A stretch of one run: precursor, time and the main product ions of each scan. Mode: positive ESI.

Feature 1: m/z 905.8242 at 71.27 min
big peaks (above 30% of base peak)	604.606	605.603	606.597	888.869
mid-size peaks (10-30%)	603.651
small peaks (below 10%)	577.593	578.563	887.856

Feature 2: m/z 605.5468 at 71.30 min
big peaks (above 30% of base peak)	265.227	605.547
mid-size peaks (10-30%)	266.212
small peaks (below 10%)	247.222	248.201	267.226	321.290	322.282	340.278	530.527

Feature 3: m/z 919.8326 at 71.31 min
big peaks (above 30% of base peak)	577.632	590.719	859.897	863.938	901.965
mid-size peaks (10-30%)	603.754	637.637	663.824	901.015	902.997

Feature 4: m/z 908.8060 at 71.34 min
big peaks (above 30% of base peak)	563.628	891.888
mid-size peaks (10-30%)	609.587	625.640	626.615	651.651
small peaks (below 10%)	311.234	649.613

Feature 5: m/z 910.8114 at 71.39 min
big peaks (above 30% of base peak)	184.074	605.541	626.513	627.520
mid-size peaks (10-30%)	265.312	268.173	302.097	629.533	637.021	693.242

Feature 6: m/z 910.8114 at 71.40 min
big peaks (above 30% of base peak)	563.622	564.628	565.615	653.627	893.865
mid-size peaks (10-30%)	610.598	611.619	626.623	627.623	652.635

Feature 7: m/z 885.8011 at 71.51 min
big peaks (above 30% of base peak)	538.586	601.610	629.651	867.938	868.849
mid-size peaks (10-30%)	537.576	579.617	603.616	612.631
small peaks (below 10%)	628.658

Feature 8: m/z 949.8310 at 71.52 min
big peaks (above 30% of base peak)	604.675	619.634	665.656	932.028	932.926
mid-size peaks (10-30%)	602.766	603.759	608.737	653.611	667.680

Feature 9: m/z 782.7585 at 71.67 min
big peaks (above 30% of base peak)	184.073
mid-size peaks (10-30%)	146.982	577.520	599.498
small peaks (below 10%)	196.960	264.265

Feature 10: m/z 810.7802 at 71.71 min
big peaks (above 30% of base peak)	536.573	537.548	564.576	565.560	793.779
mid-size peaks (10-30%)	510.540	538.555	539.629	551.559	792.983

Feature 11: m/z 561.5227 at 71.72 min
big peaks (above 30% of base peak)	289.262	307.329	543.588
mid-size peaks (10-30%)	123.036	135.047	149.064	163.161	177.161	191.146	295.340

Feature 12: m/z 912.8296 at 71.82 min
big peaks (above 30% of base peak)	564.627	565.616	627.605	628.586	629.638	655.644	895.891
mid-size peaks (10-30%)	563.616	654.729	895.142

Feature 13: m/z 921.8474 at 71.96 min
big peaks (above 30% of base peak)	577.677	579.670	591.727	592.696	593.728	605.672	639.762	865.828	904.053	904.930

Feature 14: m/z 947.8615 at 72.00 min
big peaks (above 30% of base peak)	603.703	605.721	618.858	663.747	888.015	929.737	930.913
mid-size peaks (10-30%)	634.714	677.754	704.847

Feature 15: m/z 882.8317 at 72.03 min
big peaks (above 30% of base peak)	184.073
mid-size peaks (10-30%)	579.526	580.529	581.538	582.544	608.561	609.563
small peaks (below 10%)	313.253	583.545	607.557

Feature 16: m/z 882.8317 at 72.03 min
big peaks (above 30% of base peak)	579.627	580.631	581.636	582.635	599.604	601.605	607.647	608.646	609.653	627.628

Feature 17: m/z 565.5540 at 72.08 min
big peaks (above 30% of base peak)	155.094	169.086	239.199	281.219	291.361	297.300	547.511
mid-size peaks (10-30%)	225.250	325.283	548.539

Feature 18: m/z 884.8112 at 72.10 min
big peaks (above 30% of base peak)	599.633	627.669
mid-size peaks (10-30%)	240.260	600.612	601.671	628.675
small peaks (below 10%)	602.655	867.962

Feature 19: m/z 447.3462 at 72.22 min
big peaks (above 30% of base peak)	141.010	289.058	307.126
mid-size peaks (10-30%)	85.018	99.021
small peaks (below 10%)	148.933	429.454

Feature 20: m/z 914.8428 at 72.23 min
big peaks (above 30% of base peak)	897.936
mid-size peaks (10-30%)	565.659	566.643	567.630	897.212
small peaks (below 10%)	564.643	612.675	613.665	640.677	641.670

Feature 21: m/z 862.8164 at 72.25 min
big peaks (above 30% of base peak)	563.629	589.656	845.930
mid-size peaks (10-30%)	577.599	845.224
small peaks (below 10%)	591.685	603.690	604.681	605.612

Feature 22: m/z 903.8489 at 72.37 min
big peaks (above 30% of base peak)	603.683	604.616	886.910
small peaks (below 10%)	578.596	601.659	602.686	605.671	606.685	630.655	886.093

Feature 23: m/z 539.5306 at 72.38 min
big peaks (above 30% of base peak)	300.363	301.367
small peaks (below 10%)	282.327

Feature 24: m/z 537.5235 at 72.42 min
big peaks (above 30% of base peak)	281.226	297.355
mid-size peaks (10-30%)	141.008	155.161	169.063	183.209	225.284	239.273	263.203	309.277

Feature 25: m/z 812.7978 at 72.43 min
big peaks (above 30% of base peak)	184.073
small peaks (below 10%)	334.715	417.163	431.189	432.273	472.490	532.304	647.547	781.141	806.519

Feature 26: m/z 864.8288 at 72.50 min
big peaks (above 30% of base peak)	563.591	564.647	565.654	577.590	590.679	591.676	847.821
mid-size peaks (10-30%)	567.722	579.651	846.790

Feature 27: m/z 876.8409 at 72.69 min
big peaks (above 30% of base peak)	577.558	603.549
mid-size peaks (10-30%)	859.773
small peaks (below 10%)	575.583	605.571

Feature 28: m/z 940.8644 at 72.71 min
big peaks (above 30% of base peak)	591.622	594.650	923.932
mid-size peaks (10-30%)	593.639	595.643	641.649	923.262
small peaks (below 10%)	653.607	655.608	667.747

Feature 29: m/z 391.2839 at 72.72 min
big peaks (above 30% of base peak)	148.910	279.087
mid-size peaks (10-30%)	71.066	113.022	166.925	261.069
small peaks (below 10%)	373.277

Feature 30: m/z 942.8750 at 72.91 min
big peaks (above 30% of base peak)	594.644	595.646	925.902
mid-size peaks (10-30%)	593.633	925.243
small peaks (below 10%)	640.648	641.648	655.707	668.741	669.644

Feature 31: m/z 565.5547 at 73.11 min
big peaks (above 30% of base peak)	169.192	183.180	253.237	281.290	291.341	297.349	309.318
mid-size peaks (10-30%)	127.110	141.106	239.263

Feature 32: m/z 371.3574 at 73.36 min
big peaks (above 30% of base peak)	146.988	162.063	190.135	216.126	234.194	244.168	245.192	259.212	260.243	289.251

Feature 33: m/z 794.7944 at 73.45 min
big peaks (above 30% of base peak)	353.396	381.411	409.464	423.482	451.520	479.546	507.590
mid-size peaks (10-30%)	325.337	437.503	465.568

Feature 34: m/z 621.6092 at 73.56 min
big peaks (above 30% of base peak)	309.317	346.363	347.384	364.417	365.444	392.461
mid-size peaks (10-30%)	183.226	225.186	338.396	603.455

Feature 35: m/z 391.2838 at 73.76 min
big peaks (above 30% of base peak)	113.012	148.934	279.104
mid-size peaks (10-30%)	71.003	166.969	261.022	373.344

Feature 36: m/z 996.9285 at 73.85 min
big peaks (above 30% of base peak)	647.778	650.840	979.184	980.056
mid-size peaks (10-30%)	649.743	651.814	723.615	937.094
small peaks (below 10%)	627.543	739.801

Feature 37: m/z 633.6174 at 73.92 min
big peaks (above 30% of base peak)	377.433	615.627
mid-size peaks (10-30%)	211.226	265.249	359.345	373.366	597.643	616.358	617.681
small peaks (below 10%)	573.617

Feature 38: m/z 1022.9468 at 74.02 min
big peaks (above 30% of base peak)	675.775	1005.351	1006.138
mid-size peaks (10-30%)	627.596	628.680	656.768	737.873	738.853	740.815	766.741

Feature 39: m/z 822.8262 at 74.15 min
big peaks (above 30% of base peak)	184.073
mid-size peaks (10-30%)	523.466	549.490	577.517
small peaks (below 10%)	96.119	520.384	532.213	544.942	697.317	732.129

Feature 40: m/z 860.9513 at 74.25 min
big peaks (above 30% of base peak)	184.073	860.953
mid-size peaks (10-30%)	185.077	548.616	842.938
small peaks (below 10%)	124.999	186.080	543.880	604.686	698.634

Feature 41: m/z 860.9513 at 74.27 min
big peaks (above 30% of base peak)	843.384	844.033
small peaks (below 10%)	183.236	184.164	370.412	577.970	800.858	842.267

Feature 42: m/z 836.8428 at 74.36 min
big peaks (above 30% of base peak)	367.399	395.438	423.411	451.457	479.524	507.531	521.586	535.634
mid-size peaks (10-30%)	493.590	563.611

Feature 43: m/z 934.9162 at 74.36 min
big peaks (above 30% of base peak)	184.073	201.128	606.547	636.595	662.613
mid-size peaks (10-30%)	123.037	306.716	330.933	390.811	428.872

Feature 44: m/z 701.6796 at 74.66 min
big peaks (above 30% of base peak)	391.458	419.479	683.853	684.698
mid-size peaks (10-30%)	207.198	233.280	364.182	685.569
small peaks (below 10%)	251.259	641.365

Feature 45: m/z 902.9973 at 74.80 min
big peaks (above 30% of base peak)	603.633	885.291	886.051
small peaks (below 10%)	577.744	590.827	591.746	646.735	843.803	883.716	884.466

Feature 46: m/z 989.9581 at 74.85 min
big peaks (above 30% of base peak)	606.664	689.769	690.870	716.827	973.092
mid-size peaks (10-30%)	603.747	604.655	605.769	688.836	972.258

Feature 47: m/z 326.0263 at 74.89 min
big peaks (above 30% of base peak)	224.979	266.005	266.989

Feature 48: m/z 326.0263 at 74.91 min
big peaks (above 30% of base peak)	266.090	267.030	308.303
mid-size peaks (10-30%)	251.267	307.359	309.314
small peaks (below 10%)	183.194	227.122	268.306	290.263

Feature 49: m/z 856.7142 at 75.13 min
big peaks (above 30% of base peak)	183.995
mid-size peaks (10-30%)	838.748
small peaks (below 10%)	599.658	600.588	673.970	715.714	796.580	797.617	813.792	839.783

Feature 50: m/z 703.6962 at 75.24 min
big peaks (above 30% of base peak)	184.052	364.314	365.317	685.700	686.716
mid-size peaks (10-30%)	307.294	339.323	391.445	643.614	644.692

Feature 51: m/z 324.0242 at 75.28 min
big peaks (above 30% of base peak)	264.035	264.984	306.273
mid-size peaks (10-30%)	266.025	282.288	288.205	305.316	307.292
small peaks (below 10%)	236.121	267.125

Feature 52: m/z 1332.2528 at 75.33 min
big peaks (above 30% of base peak)	1315.481
mid-size peaks (10-30%)	380.384	394.468	1281.376	1313.926	1314.576
small peaks (below 10%)	491.729	1103.279	1286.564	1329.285

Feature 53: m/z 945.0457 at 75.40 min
big peaks (above 30% of base peak)	927.127	928.123
small peaks (below 10%)	239.179	356.416	886.765	909.212	910.187	925.022	926.199	935.647

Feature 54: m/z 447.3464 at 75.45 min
big peaks (above 30% of base peak)	141.019	289.083	307.161
mid-size peaks (10-30%)	85.018	99.013
small peaks (below 10%)	148.922	429.412

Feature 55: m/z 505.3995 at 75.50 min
big peaks (above 30% of base peak)	487.393	488.474	496.915
mid-size peaks (10-30%)	428.445	447.213	469.403	496.123	497.521
small peaks (below 10%)	445.350	446.195

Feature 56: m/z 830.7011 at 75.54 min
big peaks (above 30% of base peak)	183.947
mid-size peaks (10-30%)	689.691
small peaks (below 10%)	647.697	771.783	794.624	812.657	813.733

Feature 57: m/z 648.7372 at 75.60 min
big peaks (above 30% of base peak)	648.853

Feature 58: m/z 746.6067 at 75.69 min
big peaks (above 30% of base peak)	183.947	605.564
mid-size peaks (10-30%)	703.516	728.772
small peaks (below 10%)	729.777

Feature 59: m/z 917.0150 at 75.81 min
big peaks (above 30% of base peak)	899.053	900.025	917.004
mid-size peaks (10-30%)	309.353	617.747	782.666	831.866	857.773	859.008	881.980

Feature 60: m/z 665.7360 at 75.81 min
big peaks (above 30% of base peak)	352.394	353.397	665.736
mid-size peaks (10-30%)	646.722	647.725
small peaks (below 10%)	338.377	356.389	357.393

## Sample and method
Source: Homo sapiens
Instrument: LTQ Orbitrap Velos
Study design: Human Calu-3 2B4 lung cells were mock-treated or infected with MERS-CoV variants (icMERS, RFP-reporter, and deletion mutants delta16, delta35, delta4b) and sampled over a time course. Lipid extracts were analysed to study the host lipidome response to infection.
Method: lipidomics, positive mode
Material: Calu-3 2B4 cells
Treatment: MERS-CoV delta35 mutant infection
Time: 7 hours
Study: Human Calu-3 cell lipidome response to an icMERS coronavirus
